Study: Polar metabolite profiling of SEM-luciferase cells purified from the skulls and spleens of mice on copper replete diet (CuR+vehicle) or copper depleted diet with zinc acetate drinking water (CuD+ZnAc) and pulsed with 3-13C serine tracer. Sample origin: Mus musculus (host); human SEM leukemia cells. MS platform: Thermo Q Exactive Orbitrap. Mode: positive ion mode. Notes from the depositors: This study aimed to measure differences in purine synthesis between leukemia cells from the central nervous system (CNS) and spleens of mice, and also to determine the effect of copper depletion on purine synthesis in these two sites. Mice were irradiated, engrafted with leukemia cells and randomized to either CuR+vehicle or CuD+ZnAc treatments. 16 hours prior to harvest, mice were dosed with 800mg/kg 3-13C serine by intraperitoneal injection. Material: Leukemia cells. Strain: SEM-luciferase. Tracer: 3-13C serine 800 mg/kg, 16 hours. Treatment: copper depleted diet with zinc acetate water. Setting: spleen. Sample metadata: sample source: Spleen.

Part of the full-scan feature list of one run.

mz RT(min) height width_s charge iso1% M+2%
115.050 5.41 1.5e5 45 - - -
305.145 5.41 1.4e5 56 - - -
112.095 5.41 1.3e5 15 - - -
211.178 5.41 1.3e5 58 - - -
149.063 5.41 1.3e5 14 - - -
165.113 5.41 1.3e5 10 - - -
172.060 5.41 1.1e5 20 - - -
347.092 5.41 1.0e5 34 - - -
233.061 5.41 1.0e5 31 - - -
202.118 5.41 1.0e5 17 - - -
377.307 5.41 9.8e4 56 - - -
137.065 5.41 9.6e4 43 - - -
193.001 5.41 9.4e4 19 - - -
414.012 5.41 8.8e4 12 - - -
160.096 5.41 8.6e4 16 - - -
258.162 5.41 8.5e4 20 - - -
208.095 5.41 8.2e4 7 - - -
129.102 5.43 3.2e5 24 - - -
158.117 5.43 2.2e5 27 - - -
222.146 5.43 9.0e4 45 - - -
173.132 5.43 7.2e4 15 - - -
537.158 5.45 7.3e4 12 - - -
408.091 5.47 1.2e5 32 - - -
104.059 5.47 9.8e4 21 - - -
165.017 5.47 7.0e4 12 - - -
213.158 5.49 1.1e5 59 - - -
326.994 5.49 1.0e5 15 - - -
142.086 5.49 9.2e4 44 - - -
442.012 5.49 8.1e4 6 - - -
600.434 5.49 7.8e4 10 - - -
436.907 5.49 7.0e4 13 - - -
148.096 5.51 3.2e5 23 - - -
210.059 5.51 2.7e5 25 - - -
328.991 5.53 9.3e4 32 - - -
147.983 5.53 8.1e4 7 - - -
271.087 5.53 7.1e4 17 - - -
130.086 5.55 3.0e5 21 - - -
297.231 5.55 8.2e4 15 - - -
283.181 5.57 9.0e4 21 - - -
160.096 5.57 7.8e4 14 - - -
285.196 5.57 7.0e4 9 - - -
214.088 5.60 6.8e4 29 - - -
222.109 5.60 6.3e4 12 - - -
88.021 5.60 6.3e4 21 - - -
311.025 5.62 7.2e4 14 - - -
182.190 5.66 4.0e5 57 - - -
185.164 5.66 3.6e5 20 - - -
116.143 5.66 1.1e5 73 - - -
571.427 5.66 9.1e4 23 - - -
357.198 5.66 9.1e4 29 - - -
785.556 5.66 7.2e4 16 - - -
212.126 5.66 7.0e4 10 - - -
183.076 5.66 6.8e4 6 - - -
295.142 5.66 6.7e4 17 - - -
383.074 5.68 6.3e5 10 - - -
388.029 5.68 6.0e5 10 - - -
347.056 5.68 6.0e5 12 - - -
275.079 5.68 5.0e5 10 - - -
165.086 5.68 4.3e5 14 - - -
293.088 5.68 3.8e5 12 - - -
366.048 5.68 3.2e5 10 - - -
249.102 5.68 3.1e5 8 - - -
304.055 5.68 2.3e5 9 - - -
409.055 5.68 2.0e5 14 - - -
329.047 5.68 1.4e5 13 - - -
316.050 5.68 1.2e5 13 - - -
217.079 5.68 1.0e5 19 - - -
195.076 5.68 6.4e4 10 - - -
378.150 5.68 6.3e4 17 - - -
378.338 5.68 5.7e4 7 - - -
752.526 5.70 7.2e4 7 - - -
273.025 5.70 6.3e4 28 - - -
275.066 5.72 1.3e5 20 - - -
386.143 5.72 1.2e5 58 - - -
477.921 5.72 1.0e5 12 - - -
319.050 5.72 8.9e4 10 - - -
240.191 5.72 7.0e4 16 - - -
448.337 5.72 7.0e4 12 - - -
191.163 5.72 6.9e4 15 - - -
476.277 5.72 6.9e4 14 - - -
429.264 5.72 6.6e4 14 - - -
128.106 5.72 6.6e4 15 - - -
149.117 5.72 6.2e4 19 - - -
162.075 5.72 6.1e4 8 - - -
118.081 5.72 5.7e4 8 - - -
193.001 5.72 5.2e4 7 - - -
160.132 5.74 4.2e5 31 - - -
134.117 5.74 2.7e5 17 - - -
466.878 5.74 2.4e5 16 - - -
846.876 5.74 1.7e5 14 1 41 -
473.980 5.74 1.2e5 19 - - -
448.951 5.74 1.1e5 19 - - -
156.101 5.74 8.6e4 27 - - -
393.271 5.74 8.3e4 29 - - -
324.276 5.74 7.0e4 16 - - -
149.059 5.74 6.4e4 6 - - -
630.015 5.74 6.1e4 8 - - -
422.361 5.76 7.2e4 27 - - -
858.868 5.76 6.9e4 14 - - -
146.153 5.76 6.0e4 9 - - -
